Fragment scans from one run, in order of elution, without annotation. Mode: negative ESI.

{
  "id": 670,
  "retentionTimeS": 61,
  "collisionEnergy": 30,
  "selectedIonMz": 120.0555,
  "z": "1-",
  "mass": [120.056,79.029],
  "rel": [1.00,0.07]
}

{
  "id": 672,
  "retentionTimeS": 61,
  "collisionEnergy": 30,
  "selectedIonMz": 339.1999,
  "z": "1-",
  "mass": [339.200,183.011,174.992,184.019],
  "rel": [1.00,0.03,0.01,0.01]
}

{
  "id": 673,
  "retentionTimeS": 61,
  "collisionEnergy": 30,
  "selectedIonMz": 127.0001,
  "mass": [86.586],
  "rel": [1.00]
}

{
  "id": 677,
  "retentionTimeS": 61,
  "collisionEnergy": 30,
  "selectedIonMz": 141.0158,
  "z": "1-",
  "mass": [141.019,105.110],
  "rel": [1.00,0.24]
}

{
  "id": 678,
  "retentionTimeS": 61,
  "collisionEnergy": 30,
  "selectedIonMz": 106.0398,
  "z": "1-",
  "mass": [106.040,90.009,79.029],
  "rel": [1.00,0.03,0.03]
}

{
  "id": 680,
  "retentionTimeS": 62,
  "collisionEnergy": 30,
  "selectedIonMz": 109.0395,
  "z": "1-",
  "mass": [109.040,82.029],
  "rel": [1.00,0.40]
}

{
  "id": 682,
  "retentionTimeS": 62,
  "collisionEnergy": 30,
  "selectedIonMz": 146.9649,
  "mass": [126.007,104.771,123.279,116.498],
  "rel": [1.00,0.92,0.91,0.85]
}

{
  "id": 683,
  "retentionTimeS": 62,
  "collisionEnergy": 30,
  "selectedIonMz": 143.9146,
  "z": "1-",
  "mass": [99.925,143.915],
  "rel": [1.00,0.13]
}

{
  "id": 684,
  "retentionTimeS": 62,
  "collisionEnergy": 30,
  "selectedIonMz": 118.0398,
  "mass": [118.040,91.029,100.925],
  "rel": [1.00,0.49,0.36]
}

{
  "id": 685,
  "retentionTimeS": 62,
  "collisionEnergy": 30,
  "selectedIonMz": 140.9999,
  "mass": [98.840,110.901],
  "rel": [1.00,0.92]
}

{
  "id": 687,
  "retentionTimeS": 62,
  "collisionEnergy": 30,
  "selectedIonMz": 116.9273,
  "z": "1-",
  "mass": [116.927,99.925,90.008,89.013],
  "rel": [1.00,0.24,0.03,0.01]
}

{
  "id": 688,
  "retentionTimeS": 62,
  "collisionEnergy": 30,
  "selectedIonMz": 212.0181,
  "mass": [148.112,146.096,92.049,141.000,136.043,156.012,134.027],
  "rel": [1.00,0.45,0.29,0.28,0.23,0.20,0.05]
}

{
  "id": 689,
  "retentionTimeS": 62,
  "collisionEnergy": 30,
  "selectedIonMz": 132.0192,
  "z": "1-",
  "mass": [77.013,91.029,132.020,105.045],
  "rel": [1.00,0.29,0.23,0.21]
}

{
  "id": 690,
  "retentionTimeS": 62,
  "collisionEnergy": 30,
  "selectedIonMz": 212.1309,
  "mass": [148.112,146.096,141.000,92.049,156.011,136.043,134.027],
  "rel": [1.00,0.49,0.29,0.28,0.21,0.21,0.06]
}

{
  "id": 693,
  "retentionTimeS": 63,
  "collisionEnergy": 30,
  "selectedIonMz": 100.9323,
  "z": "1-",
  "mass": [100.932,99.925,100.925,101.060],
  "rel": [1.00,0.93,0.18,0.03]
}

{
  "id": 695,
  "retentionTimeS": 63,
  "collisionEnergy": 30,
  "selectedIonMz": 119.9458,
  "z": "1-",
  "mass": [120.056,120.019],
  "rel": [1.00,0.09]
}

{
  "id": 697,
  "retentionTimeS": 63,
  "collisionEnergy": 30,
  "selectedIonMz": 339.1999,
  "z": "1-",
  "mass": [339.200,174.992,183.013,184.021,219.172],
  "rel": [1.00,0.02,0.02,0.01,0.01]
}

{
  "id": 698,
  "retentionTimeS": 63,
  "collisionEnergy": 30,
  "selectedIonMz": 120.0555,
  "mass": [120.056,95.674,71.453,74.897],
  "rel": [1.00,0.04,0.04,0.03]
}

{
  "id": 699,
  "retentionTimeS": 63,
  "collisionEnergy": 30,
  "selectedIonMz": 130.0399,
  "mass": [130.040,89.013,103.029,82.701],
  "rel": [1.00,0.36,0.11,0.10]
}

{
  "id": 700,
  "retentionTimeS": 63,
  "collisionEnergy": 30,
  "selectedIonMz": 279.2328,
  "mass": [279.233,75.107,128.882,274.790,78.104,104.971],
  "rel": [1.00,0.01,0.01,0.01,0.01,0.01]
}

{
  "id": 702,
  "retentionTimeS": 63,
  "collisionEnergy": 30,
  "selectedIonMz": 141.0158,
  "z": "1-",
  "mass": [141.019,110.578,128.455,70.539,81.959,104.920,75.524],
  "rel": [1.00,0.54,0.53,0.51,0.50,0.48,0.40]
}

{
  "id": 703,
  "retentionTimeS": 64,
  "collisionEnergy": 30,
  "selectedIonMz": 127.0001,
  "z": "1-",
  "mass": [95.727],
  "rel": [1.00]
}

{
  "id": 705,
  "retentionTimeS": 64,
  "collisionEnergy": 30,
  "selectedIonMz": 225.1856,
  "mass": [225.186,198.078,118.968,157.051,72.043,109.033],
  "rel": [1.00,0.02,0.02,0.02,0.01,0.01]
}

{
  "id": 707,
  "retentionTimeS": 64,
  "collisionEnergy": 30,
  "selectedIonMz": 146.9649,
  "mass": [98.899,146.963,119.312],
  "rel": [1.00,0.88,0.87]
}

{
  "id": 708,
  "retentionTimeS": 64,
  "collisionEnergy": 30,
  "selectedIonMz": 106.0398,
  "mass": [106.040],
  "rel": [1.00]
}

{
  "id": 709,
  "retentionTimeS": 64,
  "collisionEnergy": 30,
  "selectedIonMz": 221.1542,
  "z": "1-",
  "mass": [221.154,174.955,178.984,89.925,102.893],
  "rel": [1.00,0.01,0.01,0.01,0.01]
}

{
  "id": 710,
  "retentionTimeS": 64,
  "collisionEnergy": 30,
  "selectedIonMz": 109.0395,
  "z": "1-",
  "mass": [109.039,82.029,84.081,95.158],
  "rel": [1.00,0.63,0.14,0.13]
}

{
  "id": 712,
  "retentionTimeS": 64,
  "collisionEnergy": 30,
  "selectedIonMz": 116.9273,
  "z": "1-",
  "mass": [116.927,99.924,90.008],
  "rel": [1.00,0.22,0.03]
}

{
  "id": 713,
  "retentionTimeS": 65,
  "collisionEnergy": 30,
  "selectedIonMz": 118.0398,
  "mass": [118.040,91.029,100.925],
  "rel": [1.00,0.80,0.48]
}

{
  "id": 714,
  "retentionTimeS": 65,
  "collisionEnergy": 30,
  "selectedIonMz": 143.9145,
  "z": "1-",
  "mass": [99.925,143.915],
  "rel": [1.00,0.11]
}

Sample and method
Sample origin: Homo sapiens
Acquired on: Thermo Q Exactive HF hybrid Orbitrap
Study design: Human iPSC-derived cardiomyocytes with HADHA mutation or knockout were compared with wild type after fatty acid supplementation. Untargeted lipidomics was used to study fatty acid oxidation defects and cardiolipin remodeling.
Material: iPSC-derived cardiomyocytes
Time: 12 days
Mass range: lowmz
Genotype: HADHA mutant
Method: reversed phase C18, negative mode
Treatment: fatty acid supplementation
Project: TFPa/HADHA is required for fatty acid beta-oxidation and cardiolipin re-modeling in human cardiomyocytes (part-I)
